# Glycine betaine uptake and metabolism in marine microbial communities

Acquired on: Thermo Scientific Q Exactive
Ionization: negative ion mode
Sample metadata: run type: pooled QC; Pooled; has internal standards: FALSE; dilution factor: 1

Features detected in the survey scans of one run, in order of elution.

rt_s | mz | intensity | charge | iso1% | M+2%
5 | 99.9247 | 6.5e5 | - | - | -
5 | 72.0079 | 5.9e5 | - | - | -
5 | 165.0186 | 5.8e5 | - | - | -
5 | 171.0669 | 5.7e5 | - | - | -
5 | 87.0076 | 5.4e5 | - | - | -
5 | 96.0080 | 4.8e5 | - | - | -
5 | 115.0026 | 4.7e5 | - | - | -
5 | 100.0393 | 4.7e5 | - | - | -
5 | 71.0127 | 4.1e5 | - | - | -
5 | 72.9919 | 3.9e5 | - | - | -
5 | 121.0285 | 3.4e5 | - | - | -
5 | 74.0235 | 2.6e5 | - | - | -
5 | 87.0188 | 2.6e5 | - | - | -
5 | 115.0391 | 2.1e5 | - | - | -
5 | 101.0233 | 1.6e5 | - | - | -
5 | 146.0239 | 1.5e5 | - | - | -
5 | 68.9945 | 9.9e4 | - | - | -
7 | 91.0209 | 4.8e5 | - | - | -
7 | 112.9845 | 4.6e5 | - | - | -
7 | 85.0284 | 3.4e5 | - | - | -
7 | 665.7793 | 3.0e5 | - | - | -
7 | 100.0006 | 1.8e5 | - | - | -
7 | 99.0077 | 1.5e5 | - | - | -
8 | 559.8149 | 4.3e5 | - | - | -
8 | 244.9060 | 3.9e5 | - | - | -
8 | 579.8112 | 3.3e5 | - | - | -
8 | 685.7762 | 2.8e5 | - | - | -
8 | 453.8507 | 2.7e5 | - | - | -
8 | 355.8732 | 1.7e5 | - | - | -
9 | 718.7624 | 5.7e5 | - | - | -
9 | 416.8425 | 2.4e5 | - | - | -
9 | 408.8555 | 2.1e5 | - | - | -
10 | 60.9668 | 3.8e5 | - | - | -
10 | 632.7938 | 2.9e5 | - | - | -
10 | 61.0271 | 2.7e5 | - | - | -
11 | 375.8544 | 2.0e5 | - | - | -
11 | 395.8505 | 1.5e5 | - | - | -
11 | 185.0827 | 1.0e5 | - | - | -
12 | 112.9982 | 3.6e5 | - | - | -
12 | 185.9756 | 2.0e5 | - | - | -
12 | 375.8688 | 1.7e5 | - | - | -
13 | 114.0186 | 3.8e5 | - | - | -
13 | 249.9704 | 2.8e5 | - | - | -
14 | 214.0809 | 3.1e5 | - | - | -
15 | 124.0006 | 4.4e5 | - | - | -
15 | 158.0076 | 3.8e5 | - | - | -
15 | 61.0100 | 1.9e5 | - | - | -
15 | 103.0267 | 1.6e5 | - | - | -
15 | 228.1937 | 2.5e5 | - | - | -
15 | 118.9318 | 1.7e5 | - | - | -
17 | 227.2015 | 1.7e5 | - | - | -
17 | 771.7441 | 1.2e5 | - | - | -
18 | 150.0665 | 6.8e5 | - | - | -
18 | 157.0511 | 6.8e5 | - | - | -
18 | 159.0669 | 6.7e5 | - | - | -
18 | 121.0509 | 6.7e5 | - | - | -
18 | 81.0447 | 6.7e5 | - | - | -
18 | 124.0506 | 6.5e5 | - | - | -
18 | 171.0670 | 5.7e5 | - | - | -
18 | 99.0189 | 5.6e5 | - | - | -
18 | 95.0240 | 4.9e5 | - | - | -
18 | 336.3278 | 1.5e5 | - | - | -
20 | 129.0912 | 1.6e5 | - | - | -
21 | 92.0495 | 1.2e5 | - | - | -
23 | 61.0051 | 2.2e5 | - | - | -
25 | 60.9735 | 1.8e5 | - | - | -
26 | 60.9567 | 3.3e5 | - | - | -
26 | 88.0029 | 1.2e5 | - | - | -
26 | 453.8512 | 9.9e4 | - | - | -
27 | 228.1779 | 1.8e5 | - | - | -
27 | 579.8114 | 1.2e5 | - | - | -
28 | 145.0510 | 5.9e5 | - | - | -
28 | 101.0234 | 1.0e5 | - | - | -
29 | 138.0188 | 1.5e5 | - | - | -
29 | 63.9995 | 1.5e5 | - | - | -
30 | 72.9920 | 1.1e5 | - | - | -
31 | 228.1739 | 1.6e5 | - | - | -
35 | 61.0169 | 5.1e5 | - | - | -
35 | 228.1684 | 1.7e5 | - | - | -
35 | 194.9055 | 4.4e5 | - | - | -
35 | 115.0026 | 1.3e5 | - | - | -
36 | 61.9985 | 2.0e5 | - | - | -
37 | 61.0271 | 3.2e5 | - | - | -
39 | 632.7939 | 1.5e5 | - | - | -
39 | 146.0239 | 1.2e5 | - | - | -
42 | 300.9800 | 1.3e5 | - | - | -
42 | 336.3277 | 1.1e5 | - | - | -
45 | 82.0399 | 3.4e5 | - | - | -
45 | 133.0511 | 2.3e5 | - | - | -
45 | 157.0512 | 1.9e5 | - | - | -
45 | 162.0667 | 1.4e5 | - | - | -
46 | 228.1588 | 1.9e5 | - | - | -
48 | 228.1545 | 1.7e5 | - | - | -
48 | 60.9734 | 1.4e5 | - | - | -
49 | 96.9687 | 1.2e5 | - | - | -
49 | 115.0390 | 1.1e5 | - | - | -
51 | 60.9670 | 3.5e5 | - | - | -
52 | 145.0512 | 5.6e5 | - | - | -
52 | 136.0507 | 2.4e5 | - | - | -
52 | 107.0434 | 1.8e5 | - | - | -
52 | 141.0004 | 1.6e5 | - | - | -
52 | 128.0344 | 1.4e5 | - | - | -
52 | 72.9920 | 1.3e5 | - | - | -
52 | 685.7768 | 9.4e4 | - | - | -
52 | 118.9318 | 8.8e4 | - | - | -
53 | 210.0593 | 3.0e5 | - | - | -
53 | 107.0243 | 9.6e4 | - | - | -
54 | 115.0026 | 1.1e5 | - | - | -
55 | 109.9409 | 1.1e5 | - | - | -
55 | 136.8909 | 9.8e4 | - | - | -
55 | 244.8750 | 9.5e4 | - | - | -
56 | 138.0188 | 1.3e5 | - | - | -
57 | 375.8546 | 1.7e5 | - | - | -
57 | 92.0495 | 1.3e5 | - | - | -
58 | 228.1458 | 1.7e5 | - | - | -
58 | 154.0866 | 9.4e4 | - | - | -
58 | 118.9317 | 8.7e4 | - | - | -
59 | 61.0270 | 3.4e5 | - | - | -
61 | 163.0619 | 4.3e5 | - | - | -
61 | 148.0509 | 4.1e5 | - | - | -
61 | 121.0510 | 4.0e5 | - | - | -
61 | 61.0359 | 3.4e5 | - | - | -
61 | 173.0826 | 1.8e5 | - | - | -
64 | 164.0346 | 1.5e5 | - | - | -
64 | 239.1401 | 1.0e5 | - | - | -
65 | 213.0739 | 2.2e5 | - | - | -
65 | 101.0234 | 1.1e5 | - | - | -
66 | 228.1386 | 1.8e5 | - | - | -
67 | 68.0130 | 6.0e5 | - | - | -
67 | 82.0287 | 5.1e5 | - | - | -
67 | 136.0507 | 5.0e5 | - | - | -
67 | 133.0511 | 3.9e5 | - | - | -
67 | 81.0447 | 3.6e5 | - | - | -
67 | 114.0186 | 2.6e5 | - | - | -
67 | 162.0666 | 2.0e5 | - | - | -
70 | 60.9571 | 2.6e5 | - | - | -
70 | 115.0387 | 9.5e4 | - | - | -
72 | 94.9795 | 6.5e5 | - | - | -
73 | 61.0170 | 4.7e5 | - | - | -
73 | 61.0043 | 2.2e5 | - | - | -
73 | 171.0669 | 1.9e5 | - | - | -
73 | 115.0026 | 1.3e5 | - | - | -
74 | 60.9736 | 2.1e5 | - | - | -
74 | 61.0032 | 1.8e5 | - | - | -
74 | 228.1341 | 1.6e5 | - | - | -
75 | 154.0867 | 9.9e4 | - | - | -
76 | 90.9702 | 1.3e5 | - | - | -
77 | 145.0512 | 5.7e5 | - | - | -
77 | 86.0236 | 4.8e5 | - | - | -
77 | 131.0353 | 2.3e5 | - | - | -
77 | 138.0663 | 1.7e5 | - | - | -
77 | 214.0802 | 1.6e5 | - | - | -
77 | 175.0620 | 1.5e5 | - | - | -
77 | 146.9652 | 1.4e5 | - | - | -
77 | 108.0193 | 1.2e5 | - | - | -
78 | 96.0080 | 1.4e5 | - | - | -
79 | 115.0391 | 1.4e5 | - | - | -
79 | 87.0077 | 1.3e5 | - | - | -
80 | 228.1275 | 2.1e5 | - | - | -
81 | 109.9410 | 8.6e4 | - | - | -
82 | 184.9674 | 1.2e5 | - | - | -
83 | 60.9474 | 3.2e5 | - | - | -
84 | 60.9791 | 2.2e5 | - | - | -
85 | 239.1401 | 1.4e5 | - | - | -
88 | 87.0077 | 1.2e5 | - | - | -
88 | 146.9652 | 1.0e5 | - | - | -
89 | 82.0399 | 6.0e5 | - | - | -
89 | 82.0287 | 4.0e5 | - | - | -
89 | 136.0507 | 3.6e5 | - | - | -
89 | 111.0553 | 3.1e5 | - | - | -
89 | 162.0666 | 2.1e5 | - | - | -
89 | 97.0397 | 1.7e5 | - | - | -
89 | 189.0777 | 1.5e5 | - | - | -
89 | 135.0666 | 1.4e5 | - | - | -
90 | 91.0291 | 5.8e5 | - | - | -
90 | 65.9973 | 2.3e5 | - | - | -
90 | 61.9983 | 2.1e5 | - | - | -
90 | 124.0006 | 1.4e5 | - | - | -
91 | 120.0557 | 4.0e5 | - | - | -
91 | 131.0354 | 3.9e5 | - | - | -
91 | 134.0351 | 3.1e5 | - | - | -
91 | 147.0668 | 2.9e5 | - | - | -
91 | 186.0782 | 2.9e5 | - | - | -
91 | 118.0401 | 2.2e5 | - | - | -
91 | 122.0349 | 2.0e5 | - | - | -
91 | 99.0189 | 1.8e5 | - | - | -
91 | 175.0621 | 1.8e5 | - | - | -
91 | 114.0186 | 1.7e5 | - | - | -
91 | 177.0776 | 1.6e5 | - | - | -
91 | 96.0557 | 1.5e5 | - | - | -
91 | 213.0739 | 1.5e5 | - | - | -
91 | 173.0826 | 1.5e5 | - | - | -
93 | 145.0511 | 6.2e5 | - | - | -
93 | 65.0134 | 5.3e5 | - | - | -
93 | 92.0243 | 4.4e5 | - | - | -
93 | 148.0508 | 4.3e5 | - | - | -
93 | 123.0554 | 3.9e5 | - | - | -
93 | 133.0510 | 3.9e5 | - | - | -
93 | 163.0618 | 3.8e5 | - | - | -
93 | 157.0513 | 2.9e5 | - | - | -
93 | 159.0670 | 2.8e5 | - | - | -
93 | 124.0507 | 2.8e5 | - | - | -
93 | 130.0402 | 2.6e5 | - | - | -
93 | 171.0670 | 2.5e5 | - | - | -
93 | 110.0349 | 2.4e5 | - | - | -
93 | 138.0664 | 2.2e5 | - | - | -
93 | 134.0715 | 1.4e5 | - | - | -
94 | 228.1206 | 1.8e5 | - | - | -
94 | 95.0240 | 1.6e5 | - | - | -
95 | 61.0271 | 3.4e5 | - | - | -
95 | 61.0091 | 1.9e5 | - | - | -
95 | 184.0069 | 1.3e5 | - | - | -
97 | 61.0168 | 3.3e5 | - | - | -
97 | 61.0359 | 2.8e5 | - | - | -
97 | 146.0239 | 9.4e4 | - | - | -
98 | 103.9979 | 1.3e5 | - | - | -
98 | 146.9652 | 1.3e5 | - | - | -
102 | 61.0047 | 2.8e5 | - | - | -
102 | 102.0549 | 1.5e5 | - | - | -
102 | 184.9676 | 1.2e5 | - | - | -
105 | 61.0100 | 2.2e5 | - | - | -
105 | 228.1142 | 1.8e5 | - | - | -
105 | 61.0059 | 1.8e5 | - | - | -
106 | 61.0170 | 5.8e5 | - | - | -
106 | 60.9567 | 3.6e5 | - | - | -
106 | 317.1397 | 2.9e5 | - | - | -
106 | 265.1484 | 1.2e5 | - | - | -
106 | 90.9703 | 1.2e5 | - | - | -
106 | 184.9838 | 8.4e4 | - | - | -
107 | 284.2681 | 2.6e5 | - | - | -
107 | 144.9639 | 1.9e5 | - | - | -
107 | 300.9798 | 1.5e5 | - | - | -
107 | 239.0674 | 1.1e5 | - | - | -
107 | 311.1691 | 1.0e5 | - | - | -
107 | 138.9094 | 9.4e4 | - | - | -
108 | 99.0189 | 1.7e5 | - | - | -
109 | 141.0005 | 7.7e4 | - | - | -
110 | 251.0960 | 2.8e5 | - | - | -
110 | 209.0673 | 1.9e5 | - | - | -
110 | 280.2651 | 9.9e4 | - | - | -
111 | 154.0866 | 1.2e5 | - | - | -
116 | 92.0243 | 6.2e5 | - | - | -
116 | 121.0509 | 4.2e5 | - | - | -
116 | 163.0617 | 4.1e5 | - | - | -
116 | 68.0131 | 3.7e5 | - | - | -
116 | 247.1705 | 3.6e5 | - | - | -
116 | 118.0401 | 3.2e5 | - | - | -
116 | 130.0401 | 3.1e5 | - | - | -
116 | 150.0665 | 3.0e5 | - | - | -
116 | 171.0669 | 3.0e5 | - | - | -
116 | 138.0664 | 2.5e5 | - | - | -
116 | 107.0240 | 2.4e5 | - | - | -
116 | 147.0668 | 2.4e5 | - | - | -
116 | 122.0350 | 2.2e5 | - | - | -
116 | 65.9973 | 2.1e5 | - | - | -
116 | 228.1093 | 2.0e5 | - | - | -
116 | 124.0506 | 1.9e5 | - | - | -
116 | 177.0775 | 1.7e5 | - | - | -
116 | 87.0076 | 1.2e5 | - | - | -
117 | 118.9916 | 4.6e5 | - | - | -
117 | 105.0447 | 3.5e5 | - | - | -
117 | 227.2016 | 2.8e5 | - | - | -
117 | 144.0558 | 1.2e5 | - | - | -
117 | 145.0511 | 6.1e5 | - | - | -
117 | 65.0134 | 5.8e5 | - | - | -
117 | 165.9784 | 5.1e5 | - | - | -
117 | 120.0557 | 4.5e5 | - | - | -
117 | 136.0507 | 3.6e5 | - | - | -
117 | 133.0510 | 3.4e5 | - | - | -
117 | 110.0349 | 3.2e5 | - | - | -
117 | 111.0553 | 3.1e5 | - | - | -
117 | 81.0446 | 2.9e5 | - | - | -
117 | 159.0669 | 2.6e5 | - | - | -
117 | 114.0186 | 1.8e5 | - | - | -
117 | 108.0193 | 1.8e5 | - | - | -
117 | 239.0596 | 1.5e5 | - | - | -
117 | 96.0557 | 1.4e5 | - | - | -
117 | 247.9318 | 1.4e5 | - | - | -
117 | 198.0782 | 1.3e5 | - | - | -
117 | 121.0397 | 1.2e5 | - | - | -
117 | 149.0460 | 1.0e5 | - | - | -
118 | 148.0508 | 3.2e5 | - | - | -
118 | 157.0512 | 2.7e5 | - | - | -
118 | 60.9785 | 2.5e5 | - | - | -
118 | 223.0284 | 9.7e4 | - | - | -
119 | 95.0240 | 1.8e5 | - | - | -
119 | 289.1818 | 1.0e5 | - | - | -
120 | 201.1492 | 2.5e5 | - | - | -
120 | 333.2079 | 1.7e5 | - | - | -
120 | 283.6374 | 1.2e5 | - | - | -
120 | 102.0550 | 1.1e5 | - | - | -
121 | 141.0006 | 1.7e5 | - | - | -
121 | 283.6298 | 1.1e5 | - | - | -
123 | 187.1335 | 5.4e5 | - | - | -
123 | 185.1542 | 4.0e5 | - | - | -
123 | 401.0883 | 1.5e5 | - | - | -
123 | 138.0188 | 1.0e5 | - | - | -
124 | 60.9670 | 3.8e5 | - | - | -
124 | 115.0391 | 1.1e5 | - | - | -
125 | 61.0271 | 3.3e5 | - | - | -
125 | 65.9972 | 1.3e5 | - | - | -
126 | 253.1446 | 3.0e5 | - | - | -
126 | 209.1545 | 1.6e5 | - | - | -
126 | 114.0186 | 1.3e5 | - | - | -
126 | 146.0241 | 1.2e5 | - | - | -
127 | 165.0402 | 5.7e5 | - | - | -
127 | 228.1033 | 2.2e5 | - | - | -
128 | 145.0511 | 4.4e5 | - | - | -
128 | 186.0781 | 1.7e5 | - | - | -
128 | 96.0557 | 1.3e5 | - | - | -
130 | 81.0446 | 1.5e5 | - | - | -
131 | 231.9744 | 4.1e5 | - | - | -
131 | 612.7981 | 1.2e5 | - | - | -
133 | 146.9652 | 1.3e5 | - | - | -
134 | 165.0186 | 2.1e5 | - | - | -
134 | 110.0349 | 1.3e5 | - | - | -
134 | 177.0916 | 1.2e5 | - | - | -
134 | 143.9147 | 9.9e4 | - | - | -
135 | 159.1019 | 4.8e5 | - | - | -
135 | 61.9983 | 2.2e5 | - | - | -
136 | 227.1288 | 1.9e5 | - | - | -
136 | 187.0970 | 9.7e4 | - | - | -
137 | 199.1335 | 1.1e5 | - | - | -
138 | 112.9845 | 4.3e5 | - | - | -
138 | 185.0273 | 2.2e5 | - | - | -
138 | 228.1001 | 2.2e5 | - | - | -
140 | 96.0080 | 1.4e5 | - | - | -
141 | 163.0757 | 1.7e5 | - | - | -
142 | 131.0355 | 2.7e5 | - | - | -
142 | 60.9788 | 2.3e5 | - | - | -
142 | 155.0706 | 1.7e5 | - | - | -
142 | 215.1651 | 1.4e5 | - | - | -
143 | 61.0270 | 3.3e5 | - | - | -
143 | 61.0044 | 2.8e5 | - | - | -
143 | 107.0241 | 1.2e5 | - | - | -
144 | 228.0952 | 1.8e5 | - | - | -
144 | 187.1334 | 1.4e5 | - | - | -
144 | 296.1427 | 9.3e4 | - | - | -
145 | 199.0067 | 3.3e5 | - | - | -
145 | 117.0183 | 1.4e5 | - | - | -
146 | 65.0134 | 3.2e5 | - | - | -
146 | 114.0186 | 1.2e5 | - | - | -
147 | 120.0557 | 6.2e5 | - | - | -
147 | 121.0509 | 5.7e5 | - | - | -
147 | 130.0401 | 5.2e5 | - | - | -
147 | 157.0512 | 3.7e5 | - | - | -
147 | 163.0618 | 3.4e5 | - | - | -
147 | 159.0669 | 3.2e5 | - | - | -
147 | 133.0510 | 3.1e5 | - | - | -
147 | 186.0781 | 2.4e5 | - | - | -
147 | 185.1178 | 2.3e5 | - | - | -
147 | 325.1864 | 2.1e5 | - | - | -
147 | 200.0020 | 1.8e5 | - | - | -
147 | 76.9688 | 1.1e5 | - | - | -
147 | 109.9409 | 1.1e5 | - | - | -
148 | 201.0225 | 1.8e5 | - | - | -
148 | 612.7978 | 1.0e5 | - | - | -
149 | 180.0331 | 2.2e5 | - | - | -
149 | 281.1611 | 2.1e5 | - | - | -
149 | 148.0698 | 1.5e5 | - | - | -
149 | 167.9592 | 7.5e4 | - | - | -
150 | 60.9670 | 2.1e5 | - | - | -
150 | 138.0189 | 1.8e5 | - | - | -
151 | 165.9784 | 3.5e5 | - | - | -
151 | 171.0115 | 2.7e5 | - | - | -
151 | 175.0971 | 1.8e5 | - | - | -
152 | 129.0548 | 1.9e5 | - | - | -
153 | 201.1493 | 2.5e5 | - | - | -
153 | 173.1178 | 2.4e5 | - | - | -
153 | 145.9828 | 1.3e5 | - | - | -
153 | 143.9148 | 1.2e5 | - | - | -
154 | 237.1346 | 1.7e5 | - | - | -
154 | 105.9348 | 1.5e5 | - | - | -
154 | 107.0241 | 9.7e4 | - | - | -
154 | 80.9156 | 8.8e4 | - | - | -
155 | 150.0012 | 6.3e5 | - | - | -
155 | 242.1764 | 3.2e5 | - | - | -
155 | 245.1396 | 2.9e5 | - | - | -
155 | 193.0503 | 2.8e5 | - | - | -
156 | 72.0080 | 1.5e5 | - | - | -
156 | 110.0349 | 1.1e5 | - | - | -
156 | 99.0189 | 9.6e4 | - | - | -
157 | 149.0600 | 3.6e5 | - | - | -
157 | 154.0866 | 2.8e5 | - | - | -
157 | 60.9668 | 1.7e5 | - | - | -
158 | 139.0062 | 3.1e5 | - | - | -
158 | 228.0918 | 1.7e5 | - | - | -
159 | 149.0002 | 2.0e5 | - | - | -
160 | 170.0817 | 6.6e5 | - | - | -
160 | 569.2655 | 6.3e5 | 1 | 35 | -
161 | 157.0863 | 6.3e5 | - | - | -
161 | 135.0443 | 6.2e5 | - | - | -
161 | 93.0003 | 5.5e5 | - | - | -
161 | 187.1336 | 5.2e5 | - | - | -
161 | 143.0706 | 4.3e5 | - | - | -
161 | 159.1020 | 4.0e5 | - | - | -
161 | 199.0973 | 3.8e5 | - | - | -
161 | 183.1023 | 3.5e5 | - | - | -
161 | 487.3065 | 2.5e5 | - | - | -
161 | 187.0973 | 2.2e5 | - | - | -
